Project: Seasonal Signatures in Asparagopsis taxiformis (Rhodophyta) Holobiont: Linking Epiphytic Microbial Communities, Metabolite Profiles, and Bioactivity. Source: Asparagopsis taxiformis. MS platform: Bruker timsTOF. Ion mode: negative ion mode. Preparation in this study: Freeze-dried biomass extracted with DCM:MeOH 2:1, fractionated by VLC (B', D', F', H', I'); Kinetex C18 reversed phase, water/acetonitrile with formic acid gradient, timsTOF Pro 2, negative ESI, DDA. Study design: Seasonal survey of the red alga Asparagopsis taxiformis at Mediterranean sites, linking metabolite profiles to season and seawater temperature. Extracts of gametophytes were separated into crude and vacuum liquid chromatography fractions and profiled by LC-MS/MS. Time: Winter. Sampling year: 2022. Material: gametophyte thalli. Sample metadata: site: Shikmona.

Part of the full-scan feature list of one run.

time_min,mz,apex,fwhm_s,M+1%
11.46,650.500,4.3e3,6,51
11.48,461.363,2.1e4,8,-
11.48,880.468,4.9e3,29,-
11.50,196.902,8.4e3,68,-
11.52,695.428,2.1e4,13,45
11.53,878.469,6.1e3,29,54
11.55,198.897,1.2e4,37,-
11.60,236.916,1.2e4,24,-
11.60,238.912,9.7e3,22,-
11.60,356.848,3.6e3,26,-
11.64,318.886,4.7e3,14,-
11.66,118.925,3.7e4,14,-
11.66,216.854,1.2e4,46,-
11.66,201.893,5.4e3,13,-
11.66,174.887,5.1e3,17,-
11.69,200.893,3.4e4,14,-
11.69,122.970,2.2e4,12,-
11.69,416.815,5.4e3,16,33
11.69,119.924,4.1e3,12,-
11.69,511.182,3.7e3,13,-
11.71,136.892,3.7e4,29,-
11.71,278.872,1.2e4,17,-
11.71,277.875,1.0e4,17,-
11.71,132.900,5.7e3,29,-
11.73,276.875,4.5e4,19,-
11.73,178.945,6.2e3,15,-
11.73,137.892,4.5e3,16,-
11.73,180.941,4.0e3,16,-
11.75,134.895,1.0e5,30,-
11.75,135.895,1.2e4,25,-
11.75,256.847,5.5e3,18,-
11.77,226.831,8.7e3,31,-
11.81,354.854,4.6e3,17,-
11.84,352.861,5.0e3,22,-
11.86,274.880,4.2e3,21,-
11.93,138.911,5.3e3,58,-
11.93,246.898,3.9e3,18,-
11.97,286.891,3.7e3,20,-
12.06,176.896,5.6e3,69,-
12.08,194.906,4.8e4,75,-
12.08,178.903,5.5e3,49,-
12.10,195.906,8.4e3,64,-
12.12,456.804,4.5e3,34,-
12.14,244.875,8.7e3,46,-
12.14,284.868,4.7e3,44,-
12.14,390.832,4.1e3,36,-
12.16,416.842,3.6e3,43,-
12.17,228.932,1.8e4,52,-
12.19,334.897,2.5e4,40,-
12.19,546.826,4.4e3,30,-
12.21,294.904,1.6e4,45,-
12.21,440.861,1.2e4,31,-
12.22,400.869,2.6e4,33,-
12.22,612.798,6.0e3,23,-
12.22,347.887,4.9e3,23,-
12.22,350.870,3.7e3,44,-
12.24,206.950,1.4e4,53,-
12.24,506.833,8.4e3,30,-
12.24,350.840,4.5e3,39,-
12.26,312.915,1.0e4,44,-
12.26,367.883,4.5e3,23,34
12.28,144.976,7.2e3,67,-
12.28,140.978,3.9e3,51,-
12.31,188.940,2.5e4,55,-
12.31,100.986,7.0e3,65,-
12.31,162.960,3.6e3,54,-
12.43,272.884,6.3e3,86,-
13.44,141.017,4.8e3,125,-
13.51,222.915,3.8e3,63,-
13.60,440.861,4.3e3,34,-
13.62,328.881,3.9e3,48,-
13.68,144.965,4.2e3,12,-
13.72,239.078,3.7e4,10,16
13.72,261.060,7.8e3,11,-
13.72,221.067,5.3e3,11,-
13.72,301.052,4.3e3,11,-
13.74,221.155,9.8e3,6,-
13.74,315.158,4.6e3,6,-
13.76,293.176,5.0e4,7,18
13.76,236.106,1.6e4,7,18
13.76,220.147,5.5e3,6,-
13.85,244.875,6.4e3,43,-
13.85,178.903,5.3e3,44,-
13.92,277.184,5.7e3,8,-
13.94,235.122,1.0e4,5,-
13.94,221.155,6.5e3,7,-
13.94,292.193,4.4e3,5,-
13.98,291.200,3.7e3,7,-
14.29,199.171,4.0e3,5,-
14.35,365.165,9.9e3,32,33
14.38,467.287,6.2e3,34,36
14.40,407.266,2.8e4,36,-
14.42,389.310,1.6e4,34,30
14.42,718.316,4.4e3,42,32
14.42,588.500,4.4e3,34,-
14.42,701.594,3.7e3,34,-
14.43,305.198,2.7e4,36,-
14.43,329.289,1.6e4,37,26
14.43,509.363,6.8e3,27,-
14.47,473.386,1.2e4,31,40
14.47,408.268,8.5e3,34,-
14.47,445.240,4.7e3,27,-
14.49,842.494,3.9e3,43,-
14.50,306.200,6.3e3,33,-
14.52,533.407,6.4e3,32,-
14.54,878.470,5.7e3,33,51
14.55,443.243,9.9e3,27,34
14.57,677.550,3.8e3,29,-
14.59,136.892,4.2e3,47,-
14.61,880.468,4.3e3,33,47
14.62,690.284,7.3e3,32,-
14.64,205.160,4.4e4,8,19
14.72,134.895,1.1e4,50,-
14.73,227.202,2.1e4,7,14
